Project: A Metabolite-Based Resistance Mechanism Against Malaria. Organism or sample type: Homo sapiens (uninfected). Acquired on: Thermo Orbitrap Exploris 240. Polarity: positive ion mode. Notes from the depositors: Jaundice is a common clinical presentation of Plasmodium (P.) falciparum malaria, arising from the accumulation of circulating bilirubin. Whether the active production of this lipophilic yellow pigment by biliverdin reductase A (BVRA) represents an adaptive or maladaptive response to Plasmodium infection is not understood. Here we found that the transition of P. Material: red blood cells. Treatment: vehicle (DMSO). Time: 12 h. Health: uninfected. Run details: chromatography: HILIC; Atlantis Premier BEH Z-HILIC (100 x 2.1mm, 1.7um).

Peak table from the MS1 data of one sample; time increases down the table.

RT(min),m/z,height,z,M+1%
9.68,151.096,9.4e4,-,-
9.70,734.277,5.5e5,2,68
9.70,738.784,5.5e5,-,-
9.70,286.159,3.3e5,-,-
9.70,541.114,2.4e5,-,-
9.70,761.363,1.6e5,-,-
9.70,857.332,1.4e5,-,-
9.70,615.226,1.3e5,-,-
9.70,292.017,1.2e5,-,-
9.70,221.095,1.2e5,-,-
9.70,136.062,1.2e5,-,-
9.70,790.194,9.2e4,-,-
9.71,99.091,3.0e5,-,-
9.71,410.165,2.8e5,-,-
9.71,746.771,2.4e5,-,-
9.71,872.307,2.0e5,-,-
9.71,119.302,2.0e5,-,-
9.71,242.098,2.0e5,-,-
9.71,74.060,1.9e5,-,-
9.71,753.759,1.5e5,-,-
9.71,262.086,1.5e5,-,-
9.71,543.113,1.4e5,-,-
9.71,60.027,1.1e5,-,-
9.71,81.977,8.6e4,-,-
9.71,344.227,8.5e4,-,-
9.71,82.032,8.1e4,-,-
9.71,83.696,7.2e4,-,-
9.73,845.341,4.8e5,2,81
9.73,864.821,4.6e5,2,111
9.73,834.351,4.0e5,2,121
9.73,745.773,3.6e5,2,95
9.73,79.478,3.0e5,-,-
9.73,856.333,2.9e5,2,68
9.73,241.093,1.8e5,-,-
9.73,759.339,1.8e5,-,-
9.73,99.090,1.7e5,-,-
9.73,769.217,1.5e5,-,-
9.73,144.065,1.5e5,-,-
9.73,152.036,1.5e5,-,-
9.73,278.060,1.4e5,-,-
9.73,333.044,1.3e5,-,-
9.73,162.076,1.3e5,-,-
9.73,125.071,1.0e5,-,-
9.73,875.811,7.6e4,-,-
9.74,477.182,6.1e5,-,-
9.74,760.360,4.3e5,-,-
9.74,853.328,4.3e5,2,87
9.74,503.200,3.9e5,-,-
9.74,537.116,2.5e5,1,49
9.74,528.120,1.3e5,-,-
9.74,261.131,1.3e5,-,-
9.74,336.052,1.0e5,-,-
9.74,360.362,8.8e4,-,-
9.74,741.279,8.6e4,-,-
9.76,258.109,5.1e5,-,-
9.76,265.102,4.5e5,-,-
9.76,521.241,2.7e5,-,-
9.76,128.070,1.5e5,-,-
9.76,438.379,1.2e5,-,-
9.76,144.138,1.1e5,-,-
9.76,519.153,1.0e5,-,-
9.76,468.388,7.6e4,-,-
9.77,312.195,3.6e5,-,-
9.77,518.160,2.3e5,-,-
9.77,126.055,1.4e5,-,-
9.77,247.128,1.0e5,-,-
9.77,262.086,9.4e4,-,-
9.79,775.240,2.0e5,-,-
9.79,760.268,1.8e5,-,-
9.79,482.404,7.3e4,-,-
9.81,521.168,4.6e5,-,-
9.81,537.142,2.5e5,-,-
9.81,133.133,1.4e5,-,-
9.81,298.154,1.3e5,-,-
9.82,299.043,3.1e5,-,-
9.82,64.016,2.7e5,-,-
9.82,76.039,1.9e5,-,-
9.82,543.150,7.5e4,-,-
9.82,315.017,6.2e4,-,-
9.82,210.110,6.1e4,-,-
9.85,118.122,6.0e4,-,-
9.87,130.159,3.4e5,-,-
9.87,100.112,1.5e5,-,-
9.87,159.149,6.7e4,-,-
9.87,75.093,6.7e4,-,-
9.88,203.223,5.1e5,-,-
9.90,194.117,4.1e5,-,-
9.90,129.102,2.2e5,-,-
9.90,368.219,9.7e4,-,-
9.90,112.095,8.2e4,-,-
9.91,102.127,2.6e5,1,8
9.91,417.221,1.5e5,1,19
9.91,97.076,8.6e4,-,-
9.91,257.172,7.2e4,-,-
9.93,118.086,5.0e5,-,-
9.93,256.175,1.6e5,-,-
9.94,132.102,3.7e5,1,9
9.94,154.134,3.7e5,-,-
9.94,184.985,2.9e5,1,9
9.94,74.095,1.2e5,-,-
